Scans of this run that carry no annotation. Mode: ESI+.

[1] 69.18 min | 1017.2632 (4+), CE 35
807.653	30
816.719	26
845.241	17
860.454	25
900.631	20
901.716	31
914.781	40
951.190	55
951.943	22
983.351	22
987.672	31
999.722	17
1000.866	31
1005.967	23
1081.624	22
1082.456	100
1083.302	40
1109.472	18
1131.893	56
1132.807	24
1188.902	20
1210.541	21
1216.401	61
1217.251	63
1217.987	30
1267.043	27
1371.532	72
1372.438	26

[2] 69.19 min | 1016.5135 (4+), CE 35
806.783	21
807.535	23
816.599	33
845.199	18
860.521	40
901.587	24
914.773	24
942.107	18
949.921	21
950.963	43
951.638	34
979.696	22
982.272	18
983.008	36
987.464	20
994.205	18
1000.260	23
1001.430	16
1081.419	36
1082.334	100
1130.992	29
1131.811	54
1184.589	17
1216.156	56
1216.938	100
1370.427	16
1371.255	31
1371.977	41

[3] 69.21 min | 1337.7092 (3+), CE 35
641.553	6
773.288	13
1038.748	25
1073.647	8
1079.586	9
1128.731	6
1151.840	6
1158.184	6
1169.099	17
1179.097	8
1217.031	11
1266.841	10
1268.424	25
1269.290	7
1370.892	45
1371.669	60
1420.731	45
1421.737	14
1476.300	8
1477.391	100
1478.441	26
1479.453	9
1577.159	7
1610.113	26
1611.004	8
1618.443	60
1619.417	31
1620.685	7

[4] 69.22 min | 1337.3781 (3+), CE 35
446.065	14
629.182	15
773.354	23
1010.324	22
1036.171	35
1037.425	14
1056.356	16
1128.408	60
1169.420	34
1249.461	73
1267.837	25
1268.622	17
1286.037	17
1371.104	100
1371.955	28
1420.676	58
1421.547	16
1425.434	18
1477.116	43
1477.921	14
1526.982	22
1535.375	14
1610.962	24
1617.735	17
1618.789	98
1619.670	37
1692.747	30
1741.970	25

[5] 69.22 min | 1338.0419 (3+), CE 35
493.145	5
625.957	8
1008.869	6
1038.337	17
1073.887	6
1079.932	8
1122.294	4
1169.243	14
1169.901	5
1217.035	6
1242.637	4
1250.266	5
1268.495	20
1371.246	45
1371.880	31
1372.630	10
1420.871	59
1421.894	5
1477.351	99
1477.965	51
1478.625	5
1610.304	9
1610.926	5
1611.630	4
1619.099	100
1620.209	18
1750.327	7
1847.144	5

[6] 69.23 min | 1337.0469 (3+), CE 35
499.943	11
528.478	9
608.350	11
773.087	8
777.648	9
805.719	16
1008.936	10
1036.308	9
1038.319	17
1101.440	11
1158.107	8
1198.448	19
1204.031	11
1216.994	23
1266.918	12
1267.619	11
1303.864	10
1369.971	52
1371.010	100
1371.792	8
1420.929	36
1476.323	48
1477.369	50
1527.456	16
1617.891	55
1618.934	11
1865.052	9
1993.764	9

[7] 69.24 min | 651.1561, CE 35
271.085	100
433.156	6
475.199	4
519.140	65
565.205	4
633.327	2

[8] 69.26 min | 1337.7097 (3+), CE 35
772.588	3
773.234	11
870.313	3
1018.278	4
1020.703	5
1038.293	19
1056.194	6
1167.068	4
1169.274	5
1170.079	4
1171.065	5
1216.873	8
1266.297	4
1268.356	15
1283.299	5
1371.157	35
1371.929	7
1420.218	15
1420.868	31
1477.226	100
1478.151	18
1526.717	3
1609.789	3
1618.314	20
1618.987	41
1619.897	13
1621.014	3
1749.617	4

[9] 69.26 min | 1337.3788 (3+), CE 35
773.415	10
870.385	9
1007.785	6
1036.248	16
1038.304	23
1056.356	7
1128.132	11
1167.053	9
1167.655	9
1169.336	22
1215.491	8
1222.372	7
1249.758	7
1266.370	12
1268.384	10
1370.586	35
1371.411	30
1419.936	60
1420.537	39
1421.413	21
1476.648	100
1477.739	33
1570.505	7
1617.822	46
1618.861	52
1619.605	23
1723.499	6
1749.775	7

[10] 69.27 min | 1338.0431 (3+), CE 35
626.270	6
773.352	20
1020.131	3
1038.309	21
1039.228	6
1056.414	6
1082.307	6
1128.432	8
1169.333	16
1170.641	3
1216.560	9
1217.243	5
1218.067	3
1234.260	3
1267.284	3
1268.440	27
1269.401	6
1371.465	72
1420.502	19
1421.143	45
1422.207	6
1477.285	100
1478.159	45
1577.488	3
1618.858	61
1619.625	41
1620.594	5
1750.242	9

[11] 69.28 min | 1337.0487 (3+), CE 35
700.414	7
852.247	10
937.588	7
1038.317	29
1053.144	9
1128.243	8
1144.479	13
1167.383	20
1266.507	12
1318.764	12
1370.284	43
1371.448	25
1420.302	38
1421.142	11
1476.307	100
1476.952	23
1477.590	11
1536.225	8
1561.307	13
1609.249	9
1609.973	8
1610.849	7
1618.012	57
1618.687	7
1619.944	7
1691.707	8
1692.665	13
1740.077	11

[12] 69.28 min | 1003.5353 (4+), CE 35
771.447	27
772.992	11
790.094	19
792.801	10
840.586	10
856.320	12
864.748	10
914.975	41
923.086	14
924.282	14
925.036	17
976.121	16
988.323	22
1033.284	13
1075.736	16
1079.605	46
1080.392	44
1082.109	100
1128.895	13
1130.846	14
1131.630	15
1132.281	18
1167.051	93
1167.868	13
1216.022	59
1268.792	21
1370.657	15
1371.314	11

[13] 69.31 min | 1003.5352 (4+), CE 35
614.757	7
693.126	11
740.619	14
773.198	17
789.206	8
840.361	30
841.398	18
862.539	9
914.460	100
915.201	25
924.565	13
929.468	16
963.075	8
966.073	10
967.238	7
1079.875	12
1081.914	57
1082.751	18
1083.540	11
1131.053	12
1131.760	30
1132.389	10
1166.896	22
1167.502	16
1188.253	11
1210.040	11
1216.477	34
1627.225	7

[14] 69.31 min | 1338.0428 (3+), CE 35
626.140	6
773.196	13
1037.659	4
1038.341	26
1039.464	5
1056.316	7
1082.462	3
1129.017	4
1169.468	12
1188.260	6
1216.367	6
1217.252	4
1266.457	4
1268.253	16
1269.408	8
1371.207	32
1371.901	17
1372.635	7
1420.690	37
1421.494	15
1476.829	17
1477.575	100
1478.499	9
1479.494	4
1527.110	5
1577.728	3
1618.519	9
1619.187	78

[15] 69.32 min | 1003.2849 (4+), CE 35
493.264	13
497.297	17
576.438	18
660.631	21
693.586	26
705.234	16
726.696	15
771.267	32
823.529	14
840.350	90
923.945	19
947.084	25
959.748	34
984.729	66
987.017	76
1054.474	14
1079.287	90
1082.075	19
1085.422	13
1131.152	30
1132.060	14
1166.839	100
1172.091	15
1215.281	36
1216.051	27
1266.452	15
1319.959	14
1371.499	20

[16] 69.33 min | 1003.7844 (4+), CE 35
528.183	8
661.707	6
693.902	9
773.248	27
781.005	9
841.509	6
905.875	8
914.768	40
924.209	12
924.863	9
947.451	21
985.076	26
1038.150	8
1074.806	15
1079.805	63
1080.945	6
1082.238	62
1083.129	39
1085.365	6
1128.840	31
1131.649	32
1167.191	100
1168.352	7
1216.536	67
1217.398	17
1225.628	9
1262.475	9
1371.477	10

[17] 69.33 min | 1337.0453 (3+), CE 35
688.221	7
771.301	8
773.143	12
789.597	8
954.494	9
1009.762	7
1036.458	18
1038.469	8
1079.386	7
1082.193	8
1128.008	10
1168.480	6
1215.997	6
1248.548	6
1268.143	10
1369.899	11
1371.219	53
1419.803	26
1420.623	16
1476.483	100
1477.412	87
1478.363	13
1495.255	7
1528.247	7
1611.263	9
1618.207	54
1619.151	21
1707.188	7

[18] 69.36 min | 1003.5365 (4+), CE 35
660.917	30
694.635	19
772.816	15
773.446	21
780.481	17
805.521	24
813.094	13
820.165	14
841.430	34
873.648	37
914.041	27
914.938	14
924.144	12
974.490	24
985.394	25
1038.313	14
1081.622	33
1082.234	69
1131.437	24
1132.252	25
1167.812	39
1169.991	12
1216.738	100
1226.047	18
1235.694	12
1268.584	38
1371.070	39
1712.741	19

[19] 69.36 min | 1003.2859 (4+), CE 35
364.125	31
515.404	14
693.403	19
739.942	21
749.223	15
766.375	14
773.507	14
840.316	58
841.643	26
914.302	27
952.532	15
984.928	17
1037.941	16
1079.603	16
1082.062	22
1129.174	16
1131.031	19
1132.133	39
1167.000	28
1188.181	14
1197.282	18
1215.820	100
1288.129	15
1370.697	14
1371.438	14
1426.855	16
1642.969	20
1899.428	15

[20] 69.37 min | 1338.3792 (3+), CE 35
608.551	3
773.313	11
774.078	3
1037.712	7
1038.359	14
1039.397	7
1056.354	3
1082.383	4
1169.286	6
1170.173	4
1171.323	3
1188.239	4
1216.925	8
1268.293	20
1269.468	7
1371.248	20
1371.900	40
1372.803	3
1421.118	30
1421.916	10
1477.384	26
1478.028	100
1478.965	9
1570.703	3
1619.393	43
1620.059	22
1693.641	2

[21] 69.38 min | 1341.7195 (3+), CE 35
465.213	4
622.402	4
787.332	16
953.635	4
1008.302	7
1052.236	24
1053.043	4
1128.866	5
1165.342	5
1166.905	6
1183.399	11
1216.742	10
1249.521	5
1282.260	16
1283.287	11
1289.934	5
1371.243	48
1372.036	8
1420.784	49
1476.166	4
1477.297	91
1478.270	9
1479.440	6
1591.846	8
1618.731	100
1619.581	23
1683.811	5
1749.911	6

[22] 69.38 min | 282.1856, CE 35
130.023	2
153.930	11
154.963	15
168.087	19
169.001	4
170.019	18
172.143	3
182.043	21
183.125	21
184.121	4
196.023	10
197.015	12
198.123	4
210.216	5
211.086	6
212.108	5
254.174	100
264.245	9

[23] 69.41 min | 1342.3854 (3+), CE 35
787.190	16
884.487	4
1034.291	5
1052.228	17
1070.361	5
1082.059	7
1183.361	15
1261.803	4
1281.266	5
1282.515	25
1283.380	5
1303.594	4
1369.942	5
1371.202	50
1372.190	17
1420.349	19
1421.064	44
1421.940	6
1423.464	4
1477.044	100
1477.798	16
1591.581	5
1609.121	5
1618.188	16
1618.884	45
1619.722	17
1750.061	11
1761.480	4

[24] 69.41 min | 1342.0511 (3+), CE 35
523.411	13
602.266	16
691.076	15
912.592	14
984.333	12
1007.846	19
1032.515	10
1052.197	9
1081.917	15
1180.956	9
1182.918	18
1215.348	10
1216.341	11
1282.610	82
1283.768	14
1370.651	42
1371.454	52
1376.245	31
1420.212	49
1421.022	15
1476.488	100
1477.260	50
1484.975	12
1535.535	12
1570.555	15
1618.357	45
1619.442	68
1750.376	15

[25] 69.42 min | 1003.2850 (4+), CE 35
626.202	30
674.406	14
685.758	26
708.275	22
746.721	27
771.087	40
787.614	16
804.651	19
823.169	15
840.401	100
855.675	31
856.539	16
870.232	26
913.917	17
915.534	16
920.059	25
984.619	50
994.477	19
1057.280	17
1079.179	19
1080.049	17
1081.574	23
1130.838	29
1166.104	14
1169.670	22
1187.456	34
1215.932	96
1371.979	14

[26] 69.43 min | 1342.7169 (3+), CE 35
640.077	9
787.283	14
1052.280	27
1053.342	5
1082.217	7
1082.929	5
1129.162	4
1183.174	11
1188.435	7
1217.219	4
1282.504	17
1283.679	8
1370.670	5
1371.369	49
1372.017	9
1372.834	5
1420.976	40
1422.020	5
1476.945	23
1477.608	100
1478.618	14
1481.682	5
1591.975	4
1618.848	55
1619.619	35
1620.453	4
1692.559	3
1749.595	3

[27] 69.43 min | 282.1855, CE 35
130.060	2
144.028	3
153.944	11
155.060	18
168.155	18
169.140	7
170.130	21
172.046	3
180.072	2
182.065	20
183.036	17
184.130	6
196.087	12
197.032	12
198.171	4
210.194	4
211.107	8
212.156	6
254.219	100
264.232	7

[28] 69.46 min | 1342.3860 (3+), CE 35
507.315	6
620.650	4
785.516	3
787.213	19
1034.459	3
1051.903	5
1052.517	10
1053.880	4
1082.464	5
1128.538	4
1183.402	18
1216.737	8
1281.986	16
1282.736	18
1283.598	10
1370.777	13
1371.450	31
1372.410	4
1420.191	13
1420.976	40
1476.488	18
1477.255	76
1478.110	11
1618.790	100
1619.673	10
1621.400	4
1750.179	4
1776.009	3

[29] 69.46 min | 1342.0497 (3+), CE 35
785.418	20
787.261	26
1051.411	6
1052.523	12
1069.868	17
1128.491	13
1181.196	20
1183.568	11
1216.387	30
1280.505	15
1282.889	62
1283.666	10
1370.100	51
1371.144	93
1371.945	13
1419.793	24
1421.068	18
1476.519	32
1477.165	100
1477.842	53
1478.851	7
1555.331	8
1618.416	42
1620.906	11
1694.049	10
1749.653	6
1906.094	10

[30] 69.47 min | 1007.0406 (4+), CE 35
527.635	9
679.572	10
769.520	10
778.533	10
788.431	14
815.344	17
844.329	100
859.567	19
869.435	10
877.330	9
881.209	15
921.914	13
927.348	11
931.008	8
948.478	12
953.983	25
988.487	9
1034.555	10
1082.288	21
1128.702	10
1131.669	25
1165.312	21
1166.991	49
1210.223	9
1215.692	13
1216.649	57
1462.523	9
1552.409	9

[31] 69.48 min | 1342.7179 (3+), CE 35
640.126	4
787.299	19
788.093	6
1052.237	30
1053.459	7
1070.527	5
1081.760	5
1128.938	7
1182.341	4
1183.364	15
1184.382	5
1266.572	5
1282.396	32
1283.543	7
1371.211	40
1371.873	22
1372.954	5
1420.795	36
1421.570	16
1477.260	100
1477.949	80
1507.608	3
1619.044	92
1620.044	12
1722.824	4
1723.711	3
1750.442	12
1860.337	3

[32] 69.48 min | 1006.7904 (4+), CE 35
378.188	16
527.397	18
537.654	17
602.542	29
621.917	11
696.664	45
697.519	13
751.482	21
816.123	17
843.292	43
844.431	100
871.414	18
922.080	27
930.548	21
968.314	21
975.642	12
987.880	13
1075.577	12
1081.357	15
1166.648	16
1536.805	15

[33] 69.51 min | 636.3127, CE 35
191.122	2
211.066	9
225.107	3
240.092	6
251.131	4
265.205	3
297.108	11
315.190	23
325.326	4
326.301	6
328.282	2
361.164	67
386.675	3
387.352	11
404.283	21
415.350	6
488.347	2
489.402	3
490.393	11
507.283	100
561.421	14
618.431	6

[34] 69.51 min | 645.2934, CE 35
309.173	5
341.337	5
464.387	6
476.328	4
478.321	4
490.333	6
492.365	8
496.142	19
506.391	5
508.267	3
510.388	6
522.161	49
569.336	12
595.337	10
613.233	100
627.402	30

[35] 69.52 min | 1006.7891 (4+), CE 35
507.180	14
697.698	30
726.832	15
773.359	13
825.401	12
826.465	15
842.915	35
844.533	100
872.476	41
921.371	19
922.461	15
946.588	23
948.564	25
988.230	19
1076.493	15
1079.651	53
1081.373	28
1082.211	12
1130.776	45
1131.854	31
1166.296	13
1188.123	15
1592.050	19

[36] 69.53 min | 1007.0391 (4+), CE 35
697.461	22
759.463	10
787.285	11
842.818	19
843.930	17
844.641	42
859.552	13
872.558	21
914.602	33
921.842	12
929.466	10
951.269	14
962.816	55
977.015	10
988.486	82
1080.145	16
1081.919	100
1130.986	20
1167.155	18
1183.783	23
1187.854	9
1216.136	48
1216.832	34
1266.442	19
1580.282	15

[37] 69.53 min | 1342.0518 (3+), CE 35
954.149	3
1049.952	5
1051.268	12
1081.628	3
1090.480	4
1164.047	4
1181.274	8
1217.337	4
1270.073	3
1312.643	6
1370.850	12
1371.492	7
1372.162	4
1420.242	16
1420.950	11
1476.853	100
1477.847	21
1479.215	4
1484.761	3
1520.471	6
1608.943	7
1618.007	10
1619.180	26
1692.809	3
1722.547	4
1749.265	4
1858.246	3
1938.815	4

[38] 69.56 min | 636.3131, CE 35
191.145	3
211.011	9
212.003	4
225.117	3
237.060	3
240.080	5
251.175	4
265.181	4
279.164	2
297.099	7
305.224	4
315.143	21
325.182	3
326.205	3
327.308	3
355.307	3
361.206	72
387.311	14
404.304	22
415.233	4
425.245	2
488.386	2
490.285	14
507.279	100
561.435	14
618.293	9

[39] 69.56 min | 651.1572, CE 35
271.167	100
433.141	5
475.241	3
519.154	63
565.219	5
632.399	3
633.274	2

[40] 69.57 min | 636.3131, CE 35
191.172	9
197.081	4
211.150	8
225.132	4
240.036	10
297.142	8
301.210	26
315.238	24
316.191	6
327.206	4
361.211	82
362.197	37
387.385	17
388.300	9
404.117	26
405.290	14
415.161	4
425.305	79
453.361	30
490.315	14
491.296	11
505.174	14
507.196	100
508.345	67
561.460	12
562.464	10
618.594	5
619.478	8

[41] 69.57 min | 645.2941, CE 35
303.314	5
309.110	6
341.167	6
432.350	4
476.330	6
478.258	2
490.371	8
492.320	8
496.359	14
506.384	4
508.326	6
509.835	4
510.451	4
522.155	62
569.352	8
580.404	2
595.130	15
613.243	100
613.854	3
622.742	4
626.095	4
627.422	46
628.368	4

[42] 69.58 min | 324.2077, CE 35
212.104	3
268.129	100

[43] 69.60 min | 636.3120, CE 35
191.177	7
196.968	2
209.058	3
211.101	11
211.952	4
225.109	4
237.040	4
240.130	8
251.063	3
265.186	4
279.055	3
297.070	12
305.210	3
315.156	23
325.226	6
326.305	5
327.258	5
361.266	86
387.272	17
403.436	3
404.203	26
415.334	4
489.278	4
490.340	13
506.560	8
507.258	100
561.326	17
618.353	5

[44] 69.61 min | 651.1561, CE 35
271.140	100
433.199	6
475.230	4
503.447	2
519.244	62
565.224	6
633.195	2

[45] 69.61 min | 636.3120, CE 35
211.099	8
211.930	5
225.120	5
239.208	3
240.152	8
297.113	6
301.174	32
315.171	23
316.237	10
328.361	5
361.219	67
362.329	39
387.400	7
388.377	7
404.270	23
405.221	12
425.299	58
453.311	31
475.454	4
490.380	13
491.353	13
505.237	13
507.295	100
508.265	64
561.385	13
562.503	8
618.496	6
619.379	9

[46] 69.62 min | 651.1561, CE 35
271.084	100
272.088	27
403.161	2
433.236	4
475.169	3
519.166	67
520.179	30
565.210	3
566.221	2
633.412	3

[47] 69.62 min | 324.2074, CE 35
212.091	4
268.152	100

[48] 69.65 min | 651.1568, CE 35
271.060	100
403.285	3
433.178	6
475.197	4
503.327	2
519.116	74
565.246	7
633.229	2

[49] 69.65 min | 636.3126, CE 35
191.228	3
211.052	11
237.103	4
251.102	3
297.286	10
301.095	30
315.204	25
316.088	4
326.325	6
327.327	8
328.376	4
361.179	64
362.303	34
387.306	14
388.336	9
404.192	17
405.318	9
425.365	49
453.400	31
490.328	12
491.344	6
505.261	14
507.225	100
508.252	52
561.417	11
562.490	3
618.290	4
619.282	12

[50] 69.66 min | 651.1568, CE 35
271.079	100
272.137	35
433.190	3
434.196	2
475.184	2
476.110	2
519.203	57
520.225	39
565.199	4
566.193	3
619.515	2
633.626	4

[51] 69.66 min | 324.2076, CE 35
212.147	2
268.129	100

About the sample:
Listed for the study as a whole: Petroselinum crispum, blank sample
Acquired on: LTQ-FT (Thermo Fisher Scientific)
Run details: cultivar: Paramount; organism: Petroselinum crispum; treatment: cultivation shelf grown, 34S labeled; tissue: shoot
Project: LC-MS analysis of parsley
